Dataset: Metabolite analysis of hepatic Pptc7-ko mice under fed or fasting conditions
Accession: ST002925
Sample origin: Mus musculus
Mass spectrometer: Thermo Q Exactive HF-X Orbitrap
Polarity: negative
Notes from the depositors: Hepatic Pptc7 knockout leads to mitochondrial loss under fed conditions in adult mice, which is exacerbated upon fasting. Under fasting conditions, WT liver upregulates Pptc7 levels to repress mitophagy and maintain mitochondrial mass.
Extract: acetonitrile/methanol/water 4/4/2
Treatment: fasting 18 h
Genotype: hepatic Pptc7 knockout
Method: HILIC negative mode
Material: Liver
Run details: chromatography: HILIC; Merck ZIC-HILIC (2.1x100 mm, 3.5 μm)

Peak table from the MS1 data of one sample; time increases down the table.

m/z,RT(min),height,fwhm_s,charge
162.981,0.47,2.6e6,30,-
279.127,0.47,2.6e6,2,-
156.998,0.47,1.9e6,29,-
304.031,0.47,1.9e6,3,-
509.331,0.47,1.9e6,5,-
495.315,0.47,1.5e6,4,-
136.990,0.47,1.4e6,30,-
224.027,0.47,8.6e5,4,-
143.020,0.47,8.1e5,28,-
205.159,0.48,5.1e6,2,-
252.073,0.48,4.8e6,2,-
235.953,0.48,4.5e6,29,-
313.078,0.48,4.3e6,4,-
449.180,0.48,4.1e6,2,-
233.085,0.48,3.8e6,2,-
353.179,0.48,3.4e6,2,-
323.168,0.48,3.1e6,2,-
466.285,0.48,2.9e6,2,-
493.153,0.48,2.9e6,3,1
91.021,0.48,2.3e6,3,-
258.117,0.48,2.2e6,2,-
600.430,0.48,2.2e6,3,-
201.022,0.48,1.9e6,3,-
421.218,0.48,1.8e6,2,-
209.948,0.48,1.5e6,4,-
117.928,0.48,1.1e6,31,-
512.277,0.48,9.6e5,4,-
148.969,0.48,9.5e5,31,-
149.009,0.48,9.4e5,4,-
147.962,0.48,7.3e5,29,-
253.089,0.48,6.6e5,2,-
374.723,0.48,5.1e6,2,-
395.242,0.48,4.6e6,2,-
399.220,0.48,4.2e6,4,-
214.126,0.48,3.9e6,2,-
420.249,0.48,3.8e6,4,-
361.187,0.48,3.4e6,2,-
303.200,0.48,3.2e6,2,-
567.300,0.48,2.8e6,2,1
281.142,0.48,2.7e6,3,-
408.206,0.48,2.6e6,2,-
497.329,0.48,2.5e6,3,-
489.278,0.48,2.5e6,3,-
376.404,0.48,1.5e6,2,-
272.057,0.48,1.4e6,2,-
68.013,0.48,1.2e6,23,-
358.212,0.49,5.0e6,2,-
367.285,0.49,4.7e6,3,-
221.154,0.49,3.6e6,3,-
289.178,0.49,3.4e6,2,-
355.195,0.49,2.9e6,3,-
543.297,0.49,2.8e6,2,-
240.058,0.49,1.6e6,4,-
375.117,0.49,1.5e6,2,-
433.679,0.49,1.4e6,2,-
241.056,0.49,1.1e6,4,-
581.279,0.49,8.3e5,3,-
299.026,0.49,6.2e5,3,-
393.277,0.50,4.6e6,2,-
173.957,0.50,3.8e6,4,-
341.179,0.50,2.3e6,2,-
336.909,0.50,1.9e6,30,-
276.943,0.50,1.8e6,2,-
336.964,0.50,1.5e6,3,-
255.960,0.50,1.2e6,3,-
183.004,0.50,1.1e6,3,-
472.273,0.50,1.1e6,3,-
121.028,0.50,7.9e5,4,-
383.220,0.51,4.7e6,3,-
290.085,0.51,4.5e6,2,-
372.275,0.51,4.4e6,2,-
631.493,0.51,4.4e6,2,-
569.315,0.51,4.1e6,2,-
84.950,0.51,3.3e6,8,-
107.049,0.51,3.2e6,4,-
243.977,0.51,2.4e6,4,-
483.315,0.51,1.7e6,5,-
163.076,0.51,1.2e6,3,-
460.253,0.52,4.6e6,2,-
511.273,0.52,4.2e6,7,-
630.483,0.52,3.6e6,6,-
302.891,0.52,3.0e6,2,-
365.267,0.52,2.9e6,3,-
297.280,0.52,2.8e6,3,-
527.268,0.52,2.6e6,5,-
300.878,0.52,1.8e6,3,-
203.001,0.52,9.6e5,5,-
208.101,0.53,4.6e6,2,-
377.236,0.53,4.0e6,2,-
464.271,0.53,1.6e6,4,-
288.037,0.53,1.4e6,4,-
669.437,0.54,4.9e6,2,-
629.455,0.54,4.5e6,2,1
241.217,0.54,3.8e6,4,-
361.235,0.54,3.6e6,3,-
559.472,0.54,2.2e6,2,-
525.253,0.54,2.0e6,4,-
317.212,0.54,1.8e6,3,-
216.070,0.54,1.1e6,2,-
557.458,0.55,4.0e6,3,-
